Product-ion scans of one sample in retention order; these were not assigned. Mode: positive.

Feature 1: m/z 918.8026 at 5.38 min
[
110.0746 <23>
171.1161 <17>
183.1511 <58>
184.1534 <20>
198.1274 <24>
211.1456 <51>
212.1339 <18>
226.1176 <100>
226.1555 <16>
227.1231 <16>
243.1042 <17>
245.1248 <21>
257.1239 <21>
323.1726 <26>
325.1927 <20>
328.1743 <18>
339.2018 <31>
354.1795 <27>
426.2348 <16>
436.2532 <33>
448.2284 <21>
453.2433 <17>
507.2265 <19>
511.3006 <20>
565.3131 <21>
624.3944 <17>
697.3677 <21>
753.4363 <19>
]

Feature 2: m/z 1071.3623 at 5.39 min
[
115.0885 <24>
169.1328 <26>
183.1466 <46>
198.1251 <18>
209.0881 <13>
211.1426 <42>
212.1469 <17>
226.1184 <100>
295.1980 <14>
308.2034 <13>
309.1532 <15>
323.1706 <21>
327.1660 <34>
354.1801 <18>
408.2751 <13>
436.2535 <16>
453.2387 <16>
470.2452 <35>
578.3370 <14>
598.3043 <21>
624.3749 <20>
640.3715 <27>
697.3821 <19>
721.4135 <14>
729.4059 <14>
754.4542 <14>
862.4648 <14>
1059.6166 <28>
]

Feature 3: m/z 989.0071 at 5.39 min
[
115.0873 <16>
183.1495 <30>
211.1436 <35>
226.1176 <100>
227.1201 <14>
245.1272 <12>
309.1585 <19>
323.1728 <34>
325.1829 <11>
327.1664 <22>
339.2049 <22>
354.1743 <18>
397.2263 <11>
415.2508 <16>
436.2533 <18>
440.2559 <14>
452.2902 <12>
511.2903 <17>
527.3156 <13>
535.3088 <11>
572.3311 <13>
598.3040 <24>
624.3625 <21>
625.3662 <12>
640.3787 <16>
640.8831 <12>
697.3689 <24>
813.4475 <13>
]

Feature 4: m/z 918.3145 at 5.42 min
[
101.0724 <15>
120.0827 <17>
169.1363 <20>
183.1493 <37>
198.1224 <18>
211.1404 <36>
224.1029 <16>
226.1184 <100>
245.1297 <19>
261.1216 <23>
298.1761 <20>
323.1655 <20>
327.1630 <27>
354.1779 <31>
393.2928 <16>
444.2328 <23>
452.2833 <25>
470.2403 <29>
511.2887 <18>
533.3074 <20>
561.3286 <17>
569.8298 <17>
583.8415 <21>
624.3688 <23>
640.3761 <25>
640.8786 <24>
753.4355 <28>
830.9682 <16>
]

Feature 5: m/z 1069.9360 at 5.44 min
[
169.1348 <17>
183.1503 <19>
198.1235 <19>
211.1434 <37>
226.1185 <100>
226.1608 <15>
309.1506 <18>
323.1719 <26>
324.2300 <15>
327.1627 <16>
354.1824 <28>
356.1960 <16>
360.1931 <16>
365.1976 <15>
396.2238 <16>
408.2300 <18>
420.2253 <16>
436.2590 <15>
440.2477 <20>
485.2953 <17>
511.2839 <22>
550.3377 <17>
552.3137 <17>
583.8342 <15>
598.3022 <18>
624.3714 <22>
641.3764 <16>
721.4191 <17>
]

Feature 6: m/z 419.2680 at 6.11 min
[
211.1014 <14>
212.1075 <4>
229.1133 <24>
247.1213 <77>
248.1417 <3>
265.1327 <100>
266.1363 <9>
283.1412 <10>
288.1465 <4>
401.2521 <3>
419.2655 <4>
]

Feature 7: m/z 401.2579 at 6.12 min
[
133.9750 <5>
141.9828 <5>
163.0379 <3>
175.9999 <3>
211.0983 <13>
212.1035 <5>
227.0947 <4>
229.0678 <3>
229.1111 <27>
230.1088 <5>
246.9797 <4>
247.1239 <58>
249.1569 <13>
250.1613 <4>
255.0948 <4>
265.1323 <100>
266.1337 <22>
267.1368 <6>
277.0313 <5>
283.1417 <14>
286.9724 <3>
294.9551 <5>
300.9343 <4>
331.9622 <7>
337.0351 <4>
359.0199 <4>
362.2368 <4>
380.0347 <4>
]

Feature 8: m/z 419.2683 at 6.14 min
[
101.0094 <6>
181.0412 <4>
195.0199 <3>
195.1152 <4>
202.0741 <4>
203.0371 <3>
211.0611 <4>
211.0987 <15>
212.1067 <6>
229.1117 <25>
247.0896 <5>
247.1228 <73>
247.2677 <4>
248.1246 <7>
265.1314 <100>
266.1347 <9>
283.1406 <19>
310.8555 <4>
330.0589 <4>
335.1794 <4>
341.0602 <3>
356.9910 <3>
362.0885 <4>
362.8959 <3>
373.2157 <4>
375.0743 <3>
383.1855 <4>
417.2975 <5>
]

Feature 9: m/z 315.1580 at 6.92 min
[
91.0528 <4>
105.0348 <16>
117.9571 <5>
130.9683 <6>
136.9312 <4>
148.9623 <4>
149.0614 <8>
150.0609 <4>
151.0090 <6>
169.0187 <5>
174.0457 <5>
198.9436 <5>
208.2420 <4>
215.1150 <6>
219.1782 <8>
227.2074 <4>
233.0464 <8>
239.1345 <21>
239.9221 <6>
240.1392 <5>
243.1205 <4>
257.1415 <25>
264.8220 <5>
275.1513 <100>
276.1545 <17>
291.1176 <4>
293.1600 <24>
294.1677 <5>
]

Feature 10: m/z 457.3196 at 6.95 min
[
239.1325 <14>
257.1422 <25>
258.1468 <3>
275.1534 <100>
276.1573 <14>
277.1840 <6>
293.1630 <43>
294.1670 <8>
311.1736 <7>
]

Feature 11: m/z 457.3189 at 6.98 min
[
239.1305 <11>
257.1449 <17>
258.1469 <3>
275.1529 <100>
276.1540 <14>
277.1836 <8>
293.1635 <37>
294.1684 <4>
311.1750 <3>
]

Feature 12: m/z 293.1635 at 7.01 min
[
93.0737 <3>
239.1287 <23>
257.1443 <24>
258.1448 <13>
275.1525 <100>
276.1566 <23>
277.2362 <3>
293.1657 <25>
]

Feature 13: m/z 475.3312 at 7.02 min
[
142.0139 <5>
149.0186 <4>
163.1089 <6>
171.0306 <3>
186.9176 <3>
199.0144 <4>
216.9585 <3>
231.0008 <3>
239.1289 <17>
240.1352 <9>
257.1439 <33>
257.2502 <3>
258.1393 <9>
261.0357 <3>
275.1526 <100>
276.1549 <21>
279.1453 <7>
293.0476 <4>
293.1661 <44>
294.1705 <6>
311.1713 <6>
320.9753 <6>
354.1339 <4>
361.0702 <3>
367.1342 <3>
]

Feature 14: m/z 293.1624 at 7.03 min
[
117.0905 <5>
120.9282 <3>
124.9954 <4>
167.0203 <4>
205.0732 <4>
213.0973 <3>
234.1135 <5>
239.1289 <25>
240.1371 <10>
246.2227 <3>
257.1433 <28>
258.1518 <4>
275.1543 <100>
275.2861 <4>
276.1565 <16>
293.1662 <59>
]

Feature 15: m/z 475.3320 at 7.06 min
[
191.0732 <4>
223.1616 <4>
239.1300 <8>
257.1440 <20>
258.1665 <3>
259.1398 <4>
275.1528 <100>
276.1570 <17>
293.1652 <36>
294.1689 <7>
295.1025 <3>
295.1935 <3>
311.1750 <12>
473.0474 <5>
]

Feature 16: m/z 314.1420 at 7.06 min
[
83.0876 <7>
90.9487 <7>
98.9859 <8>
116.9842 <5>
135.0786 <5>
149.0614 <8>
151.0257 <6>
199.0194 <5>
199.1147 <6>
212.9356 <7>
225.9437 <6>
237.0971 <8>
239.1295 <19>
241.0385 <12>
245.1523 <7>
255.1039 <12>
257.0938 <8>
257.1450 <17>
258.1500 <11>
271.1003 <12>
275.1523 <100>
275.3262 <6>
276.1580 <14>
277.1807 <6>
291.1288 <9>
293.1621 <58>
294.1674 <10>
298.1612 <8>
]

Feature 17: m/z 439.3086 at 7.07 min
[
123.1159 <6>
155.0140 <8>
201.1868 <10>
203.0625 <5>
217.0258 <5>
234.0948 <5>
239.1298 <23>
239.8855 <7>
240.1370 <5>
257.1429 <19>
258.1450 <9>
270.8598 <5>
275.1532 <100>
276.1564 <13>
277.1628 <8>
289.1541 <8>
293.1655 <34>
293.2070 <6>
294.1595 <5>
301.2100 <5>
311.1704 <5>
324.9928 <6>
364.2769 <6>
392.0632 <6>
395.0240 <8>
399.8114 <5>
419.1957 <6>
420.2998 <5>
]

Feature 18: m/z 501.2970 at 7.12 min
[
165.1641 <5>
165.9902 <8>
176.9941 <5>
195.0007 <15>
236.0824 <6>
260.7409 <6>
285.1742 <9>
296.9359 <6>
308.9507 <8>
314.2185 <6>
337.1545 <9>
341.3051 <86>
342.3152 <13>
351.9201 <5>
364.9689 <5>
381.2991 <22>
383.2335 <6>
420.0754 <5>
443.2566 <18>
453.1348 <5>
459.2148 <6>
461.2640 <100>
462.2613 <9>
477.2309 <19>
481.2569 <5>
485.0163 <7>
495.2409 <13>
496.2286 <6>
]

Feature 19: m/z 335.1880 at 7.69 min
[
128.9843 <7>
130.9779 <5>
139.0061 <8>
142.9987 <9>
145.0125 <5>
149.0065 <7>
158.0174 <5>
161.0098 <10>
165.0015 <7>
168.9770 <6>
170.9964 <9>
172.9920 <9>
177.0279 <5>
181.0112 <5>
184.9853 <6>
185.0088 <7>
189.0024 <12>
195.0081 <5>
199.0216 <5>
209.0834 <9>
223.0959 <5>
227.0405 <6>
283.1176 <6>
317.1781 <100>
318.1793 <17>
319.1775 <6>
333.1532 <12>
335.1897 <94>
]

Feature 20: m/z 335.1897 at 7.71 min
[
91.0574 <7>
116.9930 <5>
140.9839 <16>
144.9973 <10>
154.9992 <9>
158.9931 <8>
165.0000 <10>
167.0056 <11>
174.9889 <12>
179.0168 <5>
181.0197 <9>
185.0107 <8>
191.0006 <5>
197.0172 <10>
203.0633 <6>
227.0490 <7>
228.0993 <5>
240.0634 <5>
245.1039 <12>
279.0940 <7>
279.1179 <5>
281.0922 <7>
305.1450 <5>
317.1788 <100>
318.1821 <21>
329.1232 <6>
333.1498 <10>
335.1891 <63>
]

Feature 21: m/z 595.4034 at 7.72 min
[
317.1791 <82>
318.1804 <24>
319.1654 <4>
335.1890 <100>
336.1907 <13>
337.1933 <3>
]

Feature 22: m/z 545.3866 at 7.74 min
[
317.1791 <71>
318.1810 <10>
335.1895 <100>
336.1925 <16>
]

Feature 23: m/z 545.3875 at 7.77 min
[
136.9263 <4>
279.0865 <3>
301.1988 <4>
317.1769 <84>
318.1809 <12>
319.1915 <4>
328.0927 <3>
335.1890 <100>
336.1927 <29>
338.2010 <6>
353.2007 <5>
449.1764 <3>
461.0005 <4>
497.2006 <4>
543.3262 <4>
]

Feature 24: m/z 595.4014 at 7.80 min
[
178.0462 <3>
200.0511 <4>
273.1774 <4>
303.1773 <3>
311.2938 <3>
317.1802 <68>
317.3344 <3>
318.1858 <18>
319.1918 <6>
324.1898 <4>
330.1572 <4>
335.1902 <100>
336.1957 <11>
337.0155 <5>
337.1982 <5>
352.1739 <3>
415.0441 <4>
422.3084 <5>
423.1325 <4>
427.3100 <3>
459.0904 <4>
506.3664 <4>
578.0394 <3>
]

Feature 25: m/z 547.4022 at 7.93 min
[
86.0984 <11>
145.0311 <10>
161.0449 <6>
174.9906 <6>
175.9698 <7>
202.9590 <6>
240.0994 <6>
271.0100 <7>
277.0080 <9>
291.1980 <7>
293.1793 <30>
294.1813 <7>
295.1880 <7>
311.1894 <98>
312.1939 <19>
314.1783 <8>
319.2291 <6>
329.1613 <6>
329.1991 <100>
330.2021 <19>
337.1824 <6>
350.7537 <6>
353.2599 <7>
416.2939 <6>
429.3288 <6>
435.0712 <8>
477.9968 <7>
545.3763 <9>
]

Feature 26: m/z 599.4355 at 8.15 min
[
319.1967 <20>
320.2038 <4>
337.2054 <100>
338.2106 <14>
355.2169 <21>
356.2199 <4>
]

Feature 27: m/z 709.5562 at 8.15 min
[
184.0743 <25>
186.9497 <4>
189.0892 <3>
209.0573 <6>
223.1003 <3>
226.1048 <4>
243.0465 <4>
257.0660 <4>
278.8809 <4>
312.0921 <4>
315.1604 <4>
319.1917 <4>
325.2065 <4>
337.1680 <6>
337.1980 <5>
339.1660 <5>
340.1599 <4>
353.0193 <6>
353.2696 <50>
354.2755 <10>
369.2090 <4>
379.2847 <100>
380.2887 <19>
406.1369 <4>
406.1894 <4>
418.3258 <4>
427.3233 <6>
427.8298 <4>
]

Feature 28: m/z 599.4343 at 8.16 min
[
319.1938 <27>
320.2029 <5>
321.2233 <3>
337.2061 <100>
338.2107 <12>
355.2143 <11>
356.2292 <3>
]

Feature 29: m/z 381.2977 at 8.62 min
[
131.0000 <34>
140.9865 <19>
142.9988 <20>
151.0080 <13>
153.0206 <17>
155.0168 <13>
156.9810 <20>
157.0146 <22>
161.0063 <12>
167.0359 <26>
169.0146 <15>
170.9941 <34>
172.9914 <13>
174.9903 <100>
181.0524 <20>
184.0758 <14>
185.0096 <83>
187.0093 <38>
189.0061 <75>
191.0008 <32>
198.9992 <12>
199.0259 <42>
203.0209 <33>
205.0189 <17>
207.0717 <15>
209.0866 <15>
213.0410 <13>
381.2981 <12>
]

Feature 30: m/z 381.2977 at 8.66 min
[
131.0005 <29>
134.9966 <27>
140.9843 <14>
143.0065 <23>
144.9928 <18>
145.0145 <14>
149.0132 <21>
151.0045 <13>
153.0197 <24>
156.9809 <16>
159.0116 <19>
161.0104 <21>
167.0337 <22>
170.9957 <30>
172.9923 <13>
174.9918 <68>
176.9856 <22>
181.0503 <16>
185.0123 <73>
187.0070 <18>
189.0068 <100>
191.0030 <24>
195.0673 <22>
199.0260 <56>
203.0211 <46>
209.0809 <14>
217.0374 <22>
321.2163 <15>
]

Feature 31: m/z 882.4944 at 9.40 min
[
97.0643 <3>
102.0920 <4>
146.9848 <4>
209.1129 <4>
246.9114 <4>
261.9572 <4>
265.2695 <4>
268.0066 <4>
283.0152 <4>
301.0287 <4>
303.9837 <6>
305.9825 <100>
306.9839 <22>
307.9802 <6>
542.4136 <3>
543.4838 <4>
548.5370 <4>
589.8814 <4>
602.4973 <4>
603.5329 <17>
603.6653 <4>
605.5475 <5>
715.5904 <5>
719.3671 <5>
742.6080 <4>
810.7943 <4>
880.4802 <4>
882.4901 <26>
]

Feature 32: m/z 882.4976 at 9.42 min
[
121.1002 <5>
215.0867 <4>
215.1451 <3>
236.9405 <3>
264.2649 <3>
283.0240 <4>
285.9995 <4>
305.9801 <100>
306.9877 <10>
307.9855 <7>
308.0818 <3>
323.9858 <4>
507.3777 <4>
532.8766 <3>
577.5288 <5>
599.4926 <5>
603.2676 <4>
603.5345 <25>
604.5233 <4>
605.6069 <4>
714.5978 <4>
715.5705 <5>
716.6498 <4>
741.6140 <7>
795.4804 <4>
880.5005 <5>
882.4896 <31>
]

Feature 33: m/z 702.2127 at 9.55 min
[
149.0440 <11>
167.0580 <22>
184.0752 <86>
223.0630 <34>
225.0434 <26>
227.0325 <9>
267.0006 <10>
268.0009 <12>
281.0515 <20>
285.0123 <29>
286.0135 <9>
297.0817 <13>
299.0625 <72>
300.0617 <32>
303.0217 <20>
313.2728 <25>
337.2692 <13>
339.2912 <54>
341.0187 <18>
355.0715 <100>
356.0726 <20>
357.0746 <19>
359.0300 <58>
360.0329 <14>
361.0282 <9>
371.1020 <20>
429.0954 <19>
445.1188 <9>
]

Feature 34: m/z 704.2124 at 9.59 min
[
86.0975 <7>
155.0109 <7>
167.0513 <8>
184.0739 <100>
185.0739 <9>
223.0634 <39>
225.0420 <17>
268.9883 <7>
281.0522 <10>
285.0086 <16>
286.0085 <7>
299.0630 <63>
300.0626 <10>
301.0634 <6>
313.2726 <10>
339.2859 <38>
340.2919 <10>
341.0148 <8>
355.0717 <49>
356.0665 <22>
357.0684 <13>
359.0268 <51>
360.0318 <10>
361.0300 <8>
364.2602 <10>
373.1010 <22>
429.0862 <8>
430.0869 <8>
]

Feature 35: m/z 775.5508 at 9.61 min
[
107.0855 <8>
115.0729 <7>
117.0879 <7>
157.1201 <7>
175.1327 <11>
184.0721 <100>
184.1119 <8>
185.0746 <13>
233.1773 <13>
307.2969 <7>
371.1001 <7>
387.2926 <28>
389.2530 <25>
389.3064 <11>
390.2678 <11>
447.3017 <16>
505.3327 <16>
506.3388 <9>
561.3678 <11>
563.3675 <9>
621.4199 <7>
631.5648 <30>
632.5650 <7>
633.5617 <9>
679.4630 <12>
731.4943 <8>
738.4985 <9>
772.6066 <7>
]

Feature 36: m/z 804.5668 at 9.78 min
[
100.0842 <6>
115.0757 <24>
117.0934 <9>
137.1037 <7>
146.9813 <12>
159.1360 <7>
175.1300 <17>
184.0731 <100>
185.0709 <6>
233.1758 <17>
271.9902 <6>
352.1086 <13>
367.2723 <7>
373.2418 <5>
389.2547 <9>
447.2973 <12>
503.3152 <11>
505.3304 <20>
506.3407 <6>
546.3755 <6>
621.4145 <6>
622.4304 <10>
661.4490 <6>
679.4671 <7>
737.5030 <8>
749.5094 <9>
795.5373 <8>
795.5826 <6>
]

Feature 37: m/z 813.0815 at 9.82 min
[
99.0799 <5>
104.1098 <5>
115.0747 <7>
117.0917 <11>
157.1298 <4>
175.1336 <14>
184.0735 <100>
266.9841 <4>
291.2217 <4>
313.1989 <5>
331.2126 <4>
367.2662 <4>
369.2236 <3>
389.2566 <5>
447.2951 <8>
505.3390 <10>
506.3333 <5>
563.3731 <11>
564.3814 <5>
620.4072 <3>
621.4191 <5>
677.4492 <4>
679.4625 <11>
680.4689 <5>
737.4974 <8>
795.5432 <3>
796.5445 <4>
810.6077 <3>
]

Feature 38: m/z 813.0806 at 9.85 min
[
115.0797 <7>
117.0911 <11>
125.0130 <5>
135.1235 <3>
175.1317 <14>
184.0742 <100>
184.2007 <5>
185.0789 <8>
215.1522 <6>
233.1777 <10>
291.2155 <4>
331.2186 <6>
389.2606 <8>
390.2433 <3>
447.2967 <11>
448.3006 <5>
503.3315 <4>
505.3377 <3>
506.3431 <6>
562.3584 <4>
563.3775 <9>
564.3719 <3>
621.4107 <10>
629.5289 <4>
679.4503 <6>
737.4989 <7>
738.5086 <6>
813.0715 <4>
]

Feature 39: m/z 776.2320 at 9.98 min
[
117.0921 <6>
167.0595 <6>
184.0735 <10>
223.0638 <22>
224.0619 <8>
267.0008 <6>
281.0491 <11>
282.0526 <10>
285.0103 <26>
286.0145 <6>
299.0624 <35>
341.0212 <6>
342.0178 <7>
355.0703 <100>
356.0699 <34>
357.0679 <19>
358.0640 <6>
359.0307 <42>
360.0241 <9>
371.1062 <19>
372.1027 <10>
373.0761 <12>
389.3025 <7>
429.0883 <25>
430.0885 <7>
431.0864 <5>
631.5611 <6>
632.5657 <6>
]

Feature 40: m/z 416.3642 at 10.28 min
[
123.0800 <4>
135.0835 <3>
149.0628 <3>
150.0677 <22>
151.0757 <100>
152.0834 <13>
163.0784 <5>
163.1136 <5>
164.0896 <4>
177.0933 <10>
191.1062 <15>
205.1237 <8>
416.3654 <27>
]

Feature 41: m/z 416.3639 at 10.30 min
[
91.0551 <4>
113.9412 <3>
121.0614 <3>
123.0814 <5>
135.0819 <4>
138.0693 <4>
149.0970 <4>
150.0688 <32>
150.1054 <4>
151.0763 <100>
152.0795 <17>
153.0853 <4>
157.9798 <3>
158.0703 <3>
159.0822 <6>
161.0917 <4>
164.0847 <6>
177.0895 <8>
184.0886 <4>
185.0052 <4>
191.1064 <40>
192.1102 <7>
201.1270 <5>
205.1185 <5>
251.9055 <4>
261.1770 <4>
416.3660 <20>
]

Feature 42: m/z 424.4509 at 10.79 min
[
91.0578 <3>
102.0927 <4>
160.9864 <3>
162.9770 <3>
200.2021 <25>
215.0262 <3>
233.0602 <3>
256.2602 <7>
296.7928 <4>
363.8644 <4>
401.1848 <3>
424.4544 <100>
]

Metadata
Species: Homo sapiens
Mass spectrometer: maXis
This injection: extract: methanol-water (4:1); method: positive ESI, C18 RP-UPLC, maXis Impact, 5 uL injection; clinical group: healthy; material: breast milk
